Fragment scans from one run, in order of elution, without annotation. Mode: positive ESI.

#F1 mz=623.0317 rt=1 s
(125.991 47),(204.974 37),(247.936 38),(269.941 45),(287.946 44),(289.944 61),(291.942 55),(329.959 38),(331.953 130),(333.949 50),(349.963 41),(351.959 89),(353.955 58),(373.967 40),(393.971 223),(395.964 45),(413.977 147),(415.970 139),(416.966 39),(455.987 200),(457.981 64),(475.994 231),(477.988 414),(478.983 53),(540.005 999),(541.010 114),(558.015 357),(623.031 869)

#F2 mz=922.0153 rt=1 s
(629.740 11),(677.976 22),(736.988 11),(789.943 19),(789.995 17),(922.013 999)

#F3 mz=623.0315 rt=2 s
(125.991 56),(269.938 53),(287.947 53),(289.942 96),(290.927 49),(291.940 50),(311.949 38),(329.958 53),(331.953 137),(333.949 41),(349.965 40),(351.961 92),(353.954 59),(373.959 49),(391.973 38),(393.971 285),(395.962 50),(413.974 174),(415.972 152),(455.988 211),(457.983 76),(475.994 260),(477.989 429),(478.985 64),(540.007 999),(541.005 119),(558.017 341),(623.032 964)

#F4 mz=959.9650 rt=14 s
(104.109 127),(106.952 192),(124.924 127),(158.965 395),(221.015 336),(226.952 999),(227.961 84),(242.924 859),(243.919 100),(244.918 126),(255.974 195),(258.890 195),(280.087 694),(296.057 209),(348.078 85),(352.887 88),(362.923 266),(378.895 176),(420.889 120),(430.862 152),(430.913 302),(446.880 178),(498.850 105),(498.904 152),(514.873 129),(634.898 141),(650.843 90),(702.860 103)

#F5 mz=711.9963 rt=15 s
(104.107 195),(106.950 159),(112.899 131),(120.002 214),(158.963 213),(174.939 187),(203.052 137),(216.921 255),(218.919 233),(221.015 420),(226.951 999),(232.857 108),(232.896 934),(234.894 364),(236.990 157),(242.924 951),(244.922 145),(248.875 203),(250.864 133),(255.974 215),(258.896 121),(260.022 174),(280.091 795),(296.066 152),(305.957 186),(352.893 128),(368.866 150),(436.850 120)

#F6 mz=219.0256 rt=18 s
(97.033 114),(104.061 61),(104.107 999),(110.050 81),(111.017 56),(126.069 57),(140.077 61),(200.108 55),(200.130 79)

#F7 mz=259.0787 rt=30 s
(98.984 130),(104.107 579),(111.014 57),(124.999 999),(125.077 100),(138.090 78),(139.049 74),(142.070 64),(143.011 75),(144.063 58),(153.026 65),(163.002 74),(167.059 64),(168.070 70),(169.097 59),(180.071 66),(181.060 70),(181.095 74),(183.075 78),(184.073 938),(195.095 58),(203.101 65),(207.074 56),(212.119 82),(225.061 58),(240.094 59),(244.145 95),(257.133 121)

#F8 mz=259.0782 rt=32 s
(95.029 54),(98.985 132),(104.066 71),(104.106 692),(105.109 60),(110.029 53),(114.063 70),(125.001 779),(127.003 69),(137.021 82),(140.055 57),(144.060 57),(150.094 70),(155.079 159),(166.067 60),(168.075 63),(179.070 60),(181.030 61),(181.078 60),(182.111 65),(183.080 101),(184.073 999),(185.070 74),(198.996 53),(199.029 59),(208.053 64),(244.131 87),(257.144 56)

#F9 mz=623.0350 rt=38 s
(177.013 58),(204.971 70),(246.912 62),(247.932 69),(269.941 75),(287.944 90),(289.944 99),(290.915 48),(309.949 57),(329.955 60),(331.957 189),(349.963 65),(351.958 111),(353.954 67),(393.969 242),(413.973 119),(414.960 62),(415.972 155),(455.986 191),(456.991 52),(457.979 69),(475.993 273),(477.983 408),(478.993 54),(540.004 999),(541.014 148),(558.019 345),(623.035 998)

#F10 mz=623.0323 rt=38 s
(177.015 50),(204.976 55),(287.954 74),(289.945 109),(290.919 60),(291.940 95),(311.950 69),(329.961 75),(331.956 161),(333.952 55),(351.961 107),(353.957 61),(373.973 74),(391.971 60),(393.970 328),(413.944 84),(413.979 179),(414.958 71),(415.972 217),(455.985 213),(457.981 68),(475.995 236),(477.989 497),(540.005 999),(541.008 136),(558.021 415),(559.013 53),(623.031 921)

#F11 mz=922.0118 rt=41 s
(150.960 34),(150.978 36),(177.015 33),(221.012 36),(235.059 33),(256.116 35),(280.086 120),(281.063 65),(296.056 47),(331.030 38),(486.111 45),(496.008 33),(789.999 62),(922.015 999)

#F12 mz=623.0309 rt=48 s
(125.991 47),(247.934 47),(267.940 49),(287.949 50),(289.942 62),(291.939 64),(329.957 46),(331.949 117),(351.957 87),(353.956 49),(373.965 64),(393.970 258),(411.979 42),(413.976 148),(415.969 155),(416.963 52),(455.984 176),(457.979 68),(475.993 242),(477.990 370),(478.990 54),(539.883 50),(540.006 999),(541.013 115),(558.019 382),(559.017 50),(602.025 56),(623.031 829)

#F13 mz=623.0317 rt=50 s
(245.936 44),(289.945 114),(290.930 49),(291.941 48),(311.943 44),(329.955 56),(331.951 138),(333.949 42),(351.960 76),(352.940 53),(353.954 47),(354.942 41),(373.965 48),(393.968 239),(395.964 42),(413.975 187),(415.972 191),(455.987 210),(457.974 69),(475.991 239),(476.996 43),(477.987 495),(478.987 65),(540.005 999),(541.008 99),(558.012 362),(559.012 59),(623.031 999)

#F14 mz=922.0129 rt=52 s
(226.049 16),(258.110 20),(280.086 26),(321.076 16),(418.956 18),(419.051 16),(425.003 19),(677.979 19),(789.953 18),(922.015 999)

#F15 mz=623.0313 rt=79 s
(125.992 38),(204.973 34),(269.938 53),(274.930 37),(287.951 61),(289.945 96),(290.930 50),(291.936 58),(329.959 58),(331.955 163),(351.958 81),(353.958 50),(373.964 41),(393.971 265),(395.966 51),(411.980 35),(413.975 171),(415.974 150),(455.988 198),(457.983 60),(475.993 251),(477.989 442),(478.982 49),(540.007 999),(541.008 121),(558.017 379),(559.021 65),(623.033 931)

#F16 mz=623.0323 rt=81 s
(269.937 42),(287.948 48),(289.944 69),(290.926 55),(291.943 54),(329.958 50),(331.952 132),(333.951 53),(351.961 101),(352.949 37),(353.955 40),(373.964 57),(393.972 258),(395.965 50),(411.981 47),(413.976 154),(415.972 160),(416.961 42),(455.986 202),(457.980 77),(475.992 229),(477.991 409),(494.005 42),(540.007 999),(541.007 118),(558.017 390),(559.023 47),(623.032 946)

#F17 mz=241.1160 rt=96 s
(96.066 70),(105.035 107),(109.083 53),(123.059 63),(142.064 53),(149.073 61),(150.053 58),(153.035 95),(157.005 83),(157.128 57),(161.066 55),(162.053 61),(168.076 53),(171.040 999),(172.045 72),(176.087 110),(179.063 59),(179.112 57),(179.150 54),(183.066 50),(185.053 69),(188.049 53),(197.124 57),(204.012 60),(210.044 56),(211.146 66),(215.989 50),(230.037 56)

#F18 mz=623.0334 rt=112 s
(125.991 42),(269.935 39),(287.949 44),(289.943 56),(290.922 45),(291.941 43),(311.954 33),(331.953 126),(333.948 37),(349.961 32),(351.963 91),(353.957 43),(373.966 54),(391.972 41),(393.970 245),(395.966 38),(413.976 145),(415.973 138),(455.987 207),(457.980 70),(475.996 202),(477.989 414),(478.991 54),(494.003 39),(540.006 999),(541.009 126),(558.018 352),(623.030 895)

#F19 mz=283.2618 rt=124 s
(98.054 68),(119.084 49),(120.045 181),(126.003 47),(134.092 69),(145.980 54),(147.101 66),(147.121 50),(148.039 210),(162.136 48),(166.175 51),(167.082 85),(168.073 84),(171.052 65),(184.084 101),(190.007 54),(204.055 65),(207.058 51),(210.051 51),(214.086 999),(215.093 110),(221.083 49),(225.110 49),(228.054 51),(239.052 53),(246.238 57),(253.150 49),(281.124 51)

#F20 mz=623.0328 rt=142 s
(269.938 54),(287.947 54),(289.943 86),(290.930 41),(291.940 41),(309.952 52),(311.949 42),(329.957 52),(331.952 147),(333.949 58),(351.959 112),(353.954 59),(391.974 50),(393.972 246),(395.966 48),(413.974 137),(415.973 148),(455.984 237),(457.983 76),(475.993 214),(477.990 433),(478.991 55),(540.007 999),(541.009 139),(557.941 45),(558.015 362),(559.024 59),(623.034 948)

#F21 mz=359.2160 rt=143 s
(95.010 47),(109.079 41),(111.054 75),(112.063 40),(123.058 87),(138.030 37),(152.026 39),(153.071 52),(169.048 52),(181.133 70),(182.038 60),(190.097 56),(209.133 51),(210.024 40),(219.117 40),(224.114 37),(225.124 318),(226.114 39),(226.130 62),(239.167 37),(245.145 147),(255.124 111),(267.136 261),(268.136 42),(285.145 88),(295.110 37),(325.155 93),(359.214 999)

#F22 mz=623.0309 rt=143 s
(269.935 55),(287.948 59),(289.940 100),(290.929 43),(291.936 44),(311.953 43),(329.957 64),(331.952 154),(333.945 46),(351.958 121),(353.956 55),(371.967 45),(373.964 51),(393.971 226),(395.961 53),(413.978 161),(415.972 150),(416.959 43),(455.984 203),(457.978 71),(475.993 243),(477.990 424),(478.982 54),(540.006 999),(541.007 114),(558.018 372),(559.012 49),(623.033 962)

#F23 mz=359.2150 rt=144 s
(111.054 149),(116.070 32),(130.063 31),(137.054 32),(141.055 38),(146.085 34),(167.107 41),(196.116 56),(203.054 34),(209.132 59),(212.128 41),(217.083 35),(223.080 49),(223.105 31),(224.112 34),(225.126 481),(226.114 41),(237.042 30),(245.154 66),(255.131 125),(267.125 176),(268.134 59),(303.148 34),(325.148 66),(327.153 39),(329.122 31),(357.164 44),(359.216 999)

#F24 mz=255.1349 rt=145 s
(107.073 81),(114.096 50),(128.114 53),(137.019 77),(141.011 50),(141.060 44),(142.086 44),(149.067 52),(151.049 53),(151.124 53),(164.069 44),(165.137 56),(167.043 236),(169.135 53),(178.086 51),(179.072 67),(181.027 61),(181.101 46),(182.077 44),(185.055 999),(193.062 56),(195.147 55),(199.070 81),(199.104 53),(202.081 47),(236.182 48),(237.074 50),(255.132 128)

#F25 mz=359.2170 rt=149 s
(95.067 17),(107.054 17),(111.057 47),(140.064 13),(152.037 13),(153.065 20),(167.118 12),(179.118 18),(190.084 14),(197.104 13),(197.124 12),(209.127 26),(211.107 16),(223.107 27),(225.124 269),(226.126 49),(237.125 18),(239.118 14),(239.165 18),(245.145 25),(255.075 14),(255.133 110),(266.091 12),(267.133 135),(267.169 13),(268.128 16),(285.148 54),(359.216 999)

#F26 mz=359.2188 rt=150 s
(111.056 33),(125.076 25),(138.048 18),(153.062 20),(163.030 17),(180.098 16),(195.114 29),(197.125 18),(209.128 39),(211.106 31),(225.123 386),(226.127 35),(237.122 18),(237.145 16),(237.158 17),(238.126 24),(241.094 17),(245.151 29),(249.127 20),(253.158 16),(255.132 82),(256.135 20),(267.133 149),(267.170 20),(268.141 28),(285.144 41),(325.139 19),(359.214 999)

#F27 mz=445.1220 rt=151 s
(175.050 36),(198.092 999),(199.096 172),(241.097 272),(242.096 32),(269.090 248),(270.094 39)

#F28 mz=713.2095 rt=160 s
(104.048 69),(121.032 37),(175.052 505),(198.090 648),(199.094 105),(226.081 35),(237.087 44),(241.096 535),(242.096 140),(252.072 35),(269.089 999),(270.093 180),(287.105 60)

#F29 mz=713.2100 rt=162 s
(148.042 33),(175.018 40),(175.050 424),(176.055 42),(198.092 619),(199.093 89),(226.088 33),(241.097 460),(242.102 72),(269.092 999),(270.091 127),(271.094 33),(287.101 44)

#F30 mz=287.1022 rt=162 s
(104.050 289),(132.046 87),(142.049 61),(143.063 66),(148.037 80),(152.076 83),(153.088 76),(166.074 63),(169.068 92),(172.067 100),(189.009 74),(193.041 64),(194.073 61),(197.138 72),(198.092 531),(199.096 127),(208.144 63),(210.130 93),(211.131 62),(214.089 999),(215.066 107),(215.086 93),(217.061 82),(229.081 89),(229.108 73),(241.087 62),(253.133 79),(259.097 103)

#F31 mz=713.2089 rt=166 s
(104.050 32),(175.051 448),(176.051 40),(198.092 746),(199.097 95),(241.097 552),(242.100 93),(252.067 45),(269.091 999),(270.095 164),(287.099 45)

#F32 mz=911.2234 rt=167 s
(175.051 134),(181.015 34),(199.022 148),(241.099 42),(269.090 324),(270.099 71),(285.089 32),(287.101 31),(291.071 286),(292.076 48),(309.082 39),(387.101 32),(423.110 62),(439.084 42),(467.103 999),(468.107 271),(501.071 34),(503.118 100),(504.116 37),(505.111 50)

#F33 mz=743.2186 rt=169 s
(104.048 39),(151.039 40),(175.012 46),(175.051 999),(176.053 66),(198.092 397),(199.096 85),(228.104 420),(229.103 103),(241.097 380),(242.097 54),(256.091 48),(269.092 885),(270.091 178),(271.106 390),(272.109 68),(287.101 60),(299.046 64),(299.103 766),(300.105 118),(301.114 31),(317.110 82)

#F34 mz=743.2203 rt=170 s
(104.049 64),(175.052 989),(176.053 121),(178.051 45),(198.093 438),(199.098 66),(228.102 552),(229.105 63),(241.098 385),(242.100 64),(256.097 48),(269.092 999),(270.089 162),(271.108 401),(272.108 50),(299.101 701),(300.107 127),(317.109 72)

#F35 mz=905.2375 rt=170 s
(175.050 700),(176.056 77),(198.092 76),(214.084 78),(241.097 113),(257.091 120),(269.091 999),(270.093 164),(285.086 912),(286.048 32),(286.088 155),(287.099 58),(303.098 54),(462.137 38),(501.085 31)

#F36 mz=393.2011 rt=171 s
(103.056 27),(104.051 19),(107.048 13),(111.056 51),(112.059 16),(131.049 31),(153.068 45),(171.084 19),(215.071 14),(229.100 18),(230.106 14),(239.104 15),(242.101 14),(245.096 21),(245.147 92),(246.148 13),(257.084 14),(259.107 297),(260.113 30),(271.116 15),(289.121 69),(290.106 14),(301.117 79),(302.120 48),(319.135 20),(359.142 14),(360.190 16),(393.201 999)

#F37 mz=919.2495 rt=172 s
(175.050 604),(176.054 66),(198.092 106),(228.104 125),(241.098 131),(242.098 32),(269.091 999),(270.095 148),(271.106 169),(287.102 44),(299.101 786),(300.104 137),(317.113 51)

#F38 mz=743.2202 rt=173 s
(104.051 66),(148.038 36),(175.051 999),(176.054 110),(178.050 38),(198.092 484),(199.095 77),(226.089 47),(228.102 714),(229.106 118),(241.096 348),(242.097 62),(256.094 53),(269.092 981),(270.095 171),(271.106 450),(272.110 77),(287.103 32),(299.102 614),(300.106 125),(317.108 31)

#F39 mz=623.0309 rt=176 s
(125.991 47),(162.056 41),(175.050 122),(198.091 108),(241.097 99),(269.092 192),(287.944 55),(289.942 59),(291.939 54),(329.960 41),(331.952 99),(351.959 99),(353.953 48),(373.963 37),(393.969 231),(395.962 44),(413.977 149),(415.973 172),(455.985 163),(457.983 60),(475.994 255),(477.989 376),(478.989 43),(540.005 999),(541.006 108),(558.015 284),(559.022 41),(623.033 949)

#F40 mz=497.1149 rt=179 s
(104.049 121),(146.996 45),(175.049 278),(178.054 39),(181.003 53),(184.075 39),(199.022 75),(224.067 42),(228.103 999),(229.103 154),(256.085 46),(271.106 179),(272.111 63),(299.095 142),(300.108 45),(303.154 45),(307.084 64),(321.085 140),(322.089 58),(330.065 100),(337.047 45),(373.067 82),(391.084 39),(409.089 179),(410.093 60),(433.093 62),(443.062 45),(469.100 43)

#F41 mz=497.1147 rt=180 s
(104.048 151),(141.018 61),(175.051 404),(178.056 153),(181.009 78),(184.070 110),(199.024 177),(213.087 54),(224.070 80),(228.101 999),(229.104 244),(230.110 56),(256.102 139),(271.113 176),(297.122 56),(299.098 236),(300.104 131),(321.087 192),(330.070 117),(333.057 64),(348.065 56),(373.071 70),(375.119 55),(391.078 77),(400.071 57),(409.091 281),(410.098 61),(433.092 60)

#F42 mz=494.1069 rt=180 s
(104.051 112),(141.019 75),(175.051 870),(176.050 93),(178.049 115),(184.072 126),(199.022 66),(224.066 51),(228.101 999),(229.079 55),(229.108 176),(256.086 100),(269.086 57),(271.108 470),(272.111 108),(281.121 55),(282.075 46),(299.101 689),(300.108 196),(301.112 47),(321.084 145),(409.050 78),(409.092 123),(433.091 87),(443.071 80),(444.087 49),(469.080 48),(471.074 47)

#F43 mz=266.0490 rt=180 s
(104.051 63),(120.049 33),(198.091 999),(208.043 103),(228.103 100)

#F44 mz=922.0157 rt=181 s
(105.109 14),(175.050 307),(176.050 25),(184.068 28),(198.073 25),(198.094 40),(228.107 56),(229.053 20),(229.110 15),(241.102 55),(256.084 13),(269.027 20),(269.092 383),(270.052 25),(270.097 79),(271.110 91),(272.106 15),(285.132 16),(287.107 30),(299.101 293),(300.105 61),(311.095 18),(317.111 27),(347.123 14),(519.127 13),(789.942 18),(789.994 45),(922.011 999)

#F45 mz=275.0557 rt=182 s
(104.052 158),(120.044 67),(124.994 63),(143.016 59),(148.040 138),(155.021 76),(161.028 82),(173.033 222),(175.045 203),(184.070 102),(186.098 62),(189.023 63),(191.041 116),(198.053 110),(198.093 999),(199.087 78),(200.042 72),(213.074 85),(217.019 75),(224.068 120),(226.085 147),(228.104 430),(229.040 61),(240.037 59),(240.088 100),(241.090 193),(256.108 63),(269.095 131)

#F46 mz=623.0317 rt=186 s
(125.991 39),(247.933 41),(269.937 59),(287.950 44),(289.946 79),(291.937 46),(292.928 43),(311.947 44),(329.957 45),(331.954 130),(333.946 37),(351.959 82),(353.958 47),(373.964 46),(393.970 236),(395.966 38),(413.976 185),(415.974 146),(455.987 221),(457.984 101),(475.996 264),(477.990 440),(478.992 56),(540.006 999),(541.010 140),(558.016 350),(559.018 36),(623.032 909)

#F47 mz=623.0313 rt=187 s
(125.990 40),(269.940 44),(287.949 56),(289.944 75),(290.927 42),(291.939 58),(309.953 46),(329.958 41),(331.950 129),(333.947 52),(349.970 43),(351.961 63),(353.946 44),(373.966 43),(393.969 242),(395.959 47),(413.979 151),(415.970 145),(455.988 198),(457.983 49),(475.993 272),(477.990 397),(478.984 55),(540.007 999),(541.006 143),(558.017 372),(559.017 44),(623.033 905)

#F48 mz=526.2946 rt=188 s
(119.088 75),(126.056 217),(138.055 999),(139.057 96),(144.067 286),(157.106 91),(159.120 118),(168.067 461),(184.073 93),(186.077 304),(187.077 85),(187.117 82),(187.144 71),(195.109 97),(204.084 439),(205.086 83),(205.153 137),(251.171 95),(252.189 75),(269.192 78),(271.055 77),(272.091 77),(283.115 80),(287.197 96),(295.058 71),(317.107 89),(335.106 94),(526.293 251)

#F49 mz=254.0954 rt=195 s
(107.053 57),(125.003 86),(132.052 54),(135.048 85),(137.038 51),(137.053 51),(137.077 66),(141.011 999),(142.015 76),(143.006 349),(146.062 51),(148.991 51),(157.095 61),(167.036 67),(180.025 54),(181.012 110),(184.078 61),(185.060 60),(188.081 111),(195.056 265),(196.061 116),(196.095 54),(197.118 52),(199.070 92),(205.037 113),(211.143 60),(223.051 201),(225.050 121)

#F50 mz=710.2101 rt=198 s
(141.017 100),(151.033 132),(175.054 133),(180.059 583),(197.991 164),(217.042 999),(218.045 113),(219.040 278),(230.073 121),(235.055 146),(243.075 255),(253.097 268),(269.093 343),(271.060 218),(337.114 204),(381.091 166),(485.118 121),(487.125 176),(503.134 195),(516.163 417),(517.171 215),(518.165 184),(519.166 98),(534.178 291),(535.201 98),(536.164 135),(692.183 187),(693.213 120)

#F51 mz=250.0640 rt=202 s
(104.050 207),(120.042 109),(128.989 87),(132.044 208),(148.041 107),(152.027 145),(160.037 135),(160.975 90),(175.044 109),(175.086 116),(180.079 117),(181.064 168),(191.038 82),(196.065 108),(198.090 999),(199.093 227),(206.077 142),(207.011 117),(208.077 381),(209.083 322),(210.091 106),(220.056 91),(220.087 512),(221.096 129),(222.088 288),(226.087 146),(240.102 540),(241.103 104)

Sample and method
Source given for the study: animalia
Mass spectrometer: maXis
Preparation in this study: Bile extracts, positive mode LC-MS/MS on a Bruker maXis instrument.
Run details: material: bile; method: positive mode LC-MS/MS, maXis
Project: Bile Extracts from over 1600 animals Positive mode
